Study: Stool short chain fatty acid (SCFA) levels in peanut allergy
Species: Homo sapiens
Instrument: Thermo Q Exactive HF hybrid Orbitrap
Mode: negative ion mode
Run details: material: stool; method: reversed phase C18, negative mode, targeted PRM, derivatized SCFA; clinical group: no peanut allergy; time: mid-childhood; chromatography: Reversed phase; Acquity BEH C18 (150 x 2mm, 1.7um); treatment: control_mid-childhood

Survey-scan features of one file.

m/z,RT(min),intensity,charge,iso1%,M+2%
241.0498,5.16,1.0e4,-,-,-
286.1059,5.16,1.3e4,-,-,-
158.0560,5.16,1.1e4,-,-,-
199.9807,5.17,1.0e4,-,-,-
171.8312,5.17,1.0e4,-,-,-
173.0827,5.17,2.0e4,-,-,-
193.8150,5.17,1.2e4,-,-,-
176.9514,5.18,1.2e4,-,-,-
174.9143,5.18,1.1e4,-,-,-
157.0110,5.18,1.0e4,-,-,-
427.1473,5.18,2.1e4,-,-,-
196.0358,5.18,1.1e4,-,-,-
227.1049,5.18,1.0e4,-,-,-
216.9186,5.19,1.2e4,-,-,-
187.8730,5.19,1.1e4,-,-,-
185.0271,5.19,1.0e4,-,-,-
163.9405,5.19,1.1e4,-,-,-
263.1038,5.20,3.8e4,-,-,-
165.0185,5.20,1.2e4,-,-,-
328.1166,5.21,1.0e4,-,-,-
268.0953,5.21,1.0e4,-,-,-
174.9965,5.21,1.0e4,-,-,-
153.0489,5.21,1.4e4,-,-,-
220.0725,5.21,1.3e4,-,-,-
307.1163,5.21,1.3e4,-,-,-
291.1212,5.21,1.1e4,-,-,-
202.0617,5.21,1.1e4,-,-,-
260.1154,5.21,1.1e4,-,-,-
151.0252,5.21,1.0e4,-,-,-
270.1110,5.21,1.0e4,-,-,-
268.0689,5.21,1.0e4,-,-,-
300.1215,5.21,1.0e4,-,-,-
275.0114,5.21,1.0e4,-,-,-
372.9018,5.22,9.9e3,-,-,-
158.0561,5.22,1.2e4,-,-,-
201.0413,5.23,1.1e4,-,-,-
257.9191,5.24,1.0e4,-,-,-
153.9323,5.25,1.1e4,-,-,-
184.9181,5.25,1.1e4,-,-,-
165.9056,5.26,1.0e4,-,-,-
249.0630,5.27,1.1e4,-,-,-
215.0338,5.27,1.0e4,-,-,-
185.0271,5.28,1.1e4,-,-,-
347.1112,5.28,1.0e4,-,-,-
316.1165,5.28,1.0e4,-,-,-
361.0463,5.29,6.0e4,-,-,-
321.0373,5.29,3.4e4,-,-,-
301.0523,5.29,3.0e4,-,-,-
264.0860,5.29,2.5e4,-,-,-
326.0743,5.29,2.4e4,-,-,-
381.0147,5.29,1.6e4,-,-,-
361.0556,5.29,1.5e4,-,-,-
158.0560,5.29,1.1e4,-,-,-
216.0521,5.29,1.0e4,-,-,-
264.0758,5.29,4.0e4,-,-,-
408.0012,5.29,3.1e4,-,-,-
399.0536,5.29,2.7e4,-,-,-
363.0037,5.29,1.7e4,-,-,-
241.0942,5.29,1.1e4,-,-,-
387.9439,5.29,1.0e4,-,-,-
310.0920,5.29,1.0e4,-,-,-
393.0368,5.30,2.7e4,-,-,-
377.0592,5.30,1.3e4,-,-,-
152.0820,5.30,1.2e4,-,-,-
323.0344,5.30,1.1e4,-,-,-
302.1008,5.30,1.1e4,-,-,-
296.1001,5.30,1.0e4,-,-,-
241.0497,5.30,1.0e4,-,-,-
173.0827,5.30,2.0e4,-,-,-
262.0710,5.30,1.8e4,-,-,-
249.0993,5.30,3.2e4,-,-,-
246.0759,5.30,1.1e4,-,-,-
383.0282,5.30,1.1e4,-,-,-
219.9341,5.30,1.0e4,-,-,-
199.9807,5.31,1.0e4,-,-,-
182.9209,5.31,2.8e4,-,-,-
265.0829,5.31,1.8e4,-,-,-
300.0588,5.31,1.0e4,-,-,-
290.8539,5.32,1.1e4,-,-,-
170.8324,5.32,1.0e4,-,-,-
227.0683,5.32,1.3e4,-,-,-
328.1165,5.32,1.1e4,-,-,-
204.0774,5.32,1.0e4,-,-,-
152.9774,5.33,1.1e4,-,-,-
153.0772,5.33,1.0e4,-,-,-
322.8869,5.33,9.9e3,-,-,-
166.9070,5.33,1.2e4,-,-,-
291.0849,5.35,1.1e4,-,-,-
186.0514,5.35,1.4e4,-,-,-
229.0577,5.35,1.2e4,-,-,-
305.1005,5.35,1.2e4,-,-,-
158.0560,5.35,1.1e4,-,-,-
286.1059,5.36,1.3e4,-,-,-
250.8874,5.36,1.0e4,-,-,-
289.8904,5.36,1.0e4,-,-,-
179.0455,5.36,1.0e4,-,-,-
199.0387,5.37,1.1e4,-,-,-
163.9405,5.37,1.0e4,-,-,-
173.0824,5.37,1.6e4,-,-,-
279.0848,5.37,1.1e4,-,-,-
199.0065,5.37,1.0e4,-,-,-
216.8889,5.38,1.1e4,-,-,-
171.8312,5.38,1.1e4,-,-,-
223.8994,5.38,1.0e4,-,-,-
187.8882,5.38,1.0e4,-,-,-
187.8730,5.39,1.0e4,-,-,-
282.0732,5.40,4.0e4,-,-,-
216.0522,5.40,1.2e4,-,-,-
203.0684,5.40,1.1e4,-,-,-
291.1213,5.40,1.0e4,-,-,-
294.8703,5.41,1.1e4,-,-,-
269.0893,5.41,1.1e4,-,-,-
169.0723,5.41,1.0e4,-,-,-
152.0820,5.41,1.0e4,-,-,-
173.0827,5.42,1.9e4,-,-,-
162.0413,5.42,1.1e4,-,-,-
267.0736,5.42,1.1e4,-,-,-
175.0257,5.42,1.0e4,-,-,-
420.2733,5.43,2.3e4,-,-,-
267.1001,5.43,1.3e4,-,-,-
201.0413,5.43,1.2e4,-,-,-
179.0455,5.43,1.0e4,-,-,-
182.9209,5.44,2.3e4,-,-,-
173.0826,5.45,1.8e4,-,-,-
298.1058,5.46,1.1e4,-,-,-
153.9323,5.46,1.0e4,-,-,-
165.9056,5.47,1.0e4,-,-,-
335.8912,5.47,9.9e3,-,-,-
157.0110,5.48,1.0e4,-,-,-
268.1132,5.48,2.3e4,-,-,-
263.0899,5.50,1.4e4,-,-,-
165.0297,5.50,1.3e4,-,-,-
221.1041,5.50,1.2e4,-,-,-
283.0950,5.50,1.2e4,-,-,-
246.0631,5.50,1.1e4,-,-,-
204.0774,5.50,1.1e4,-,-,-
201.0413,5.50,1.0e4,-,-,-
227.0683,5.50,1.0e4,-,-,-
213.0891,5.50,1.8e4,-,-,-
218.9455,5.50,1.1e4,-,-,-
171.8308,5.52,1.2e4,-,-,-
218.9340,5.52,1.1e4,-,-,-
170.9435,5.53,3.1e4,-,-,-
174.9964,5.53,1.1e4,-,-,-
266.8826,5.54,1.2e4,-,-,-
190.0809,5.54,1.0e4,-,-,-
372.9017,5.54,1.0e4,-,-,-
246.0631,5.55,1.0e4,-,-,-
363.8757,5.55,1.1e4,-,-,-
269.1158,5.55,1.1e4,-,-,-
322.8868,5.57,1.1e4,-,-,-
240.0737,5.60,1.1e4,-,-,-
216.0521,5.60,1.0e4,-,-,-
267.9088,5.61,1.2e4,-,-,-
264.9345,5.61,1.1e4,-,-,-
292.0553,5.61,1.0e4,-,-,-
171.8311,5.61,1.5e4,-,-,-
198.8848,5.62,1.1e4,-,-,-
167.8359,5.63,4.4e4,-,-,-
209.9264,5.63,1.3e4,-,-,-
290.8539,5.63,1.2e4,-,-,-
170.8325,5.65,1.1e4,-,-,-
216.0177,5.67,2.5e4,-,-,-
229.8740,5.67,1.1e4,-,-,-
361.8725,5.67,1.2e4,-,-,-
171.8311,5.68,1.3e4,-,-,-
181.0378,5.69,1.1e4,-,-,-
264.1104,5.69,1.1e4,-,-,-
236.0675,5.70,2.4e4,-,-,-
248.0288,5.70,2.1e4,-,-,-
238.0831,5.70,1.6e4,-,-,-
350.0302,5.71,1.2e4,-,-,-
334.8806,5.71,1.2e4,-,-,-
253.0701,5.71,1.3e4,-,-,-
310.0214,5.72,1.9e4,-,-,-
212.0938,5.76,1.6e4,-,-,-
257.1156,5.76,1.3e4,-,-,-
256.0951,5.76,1.0e4,-,-,-
221.1041,5.76,9.9e3,-,-,-
173.0827,5.77,2.4e4,-,-,-
234.0630,5.77,1.4e4,-,-,-
187.0722,5.77,1.1e4,-,-,-
169.0723,5.77,1.0e4,-,-,-
220.0724,5.77,1.0e4,-,-,-
229.8740,5.79,1.2e4,-,-,-
225.0892,5.80,1.9e4,-,-,-
294.8701,5.80,1.0e4,-,-,-
298.1058,5.80,1.3e4,-,-,-
261.1106,5.80,1.3e4,-,-,-
233.0789,5.80,1.1e4,-,-,-
265.0943,5.80,1.1e4,-,-,-
317.1002,5.80,1.1e4,-,-,-
171.8309,5.80,1.1e4,-,-,-
189.9233,5.81,1.5e4,-,-,-
206.9323,5.81,1.2e4,-,-,-
174.9963,5.81,1.2e4,-,-,-
213.0624,5.81,1.0e4,-,-,-
152.9774,5.81,1.3e4,-,-,-
343.9062,5.81,1.2e4,-,-,-
207.9183,5.81,1.1e4,-,-,-
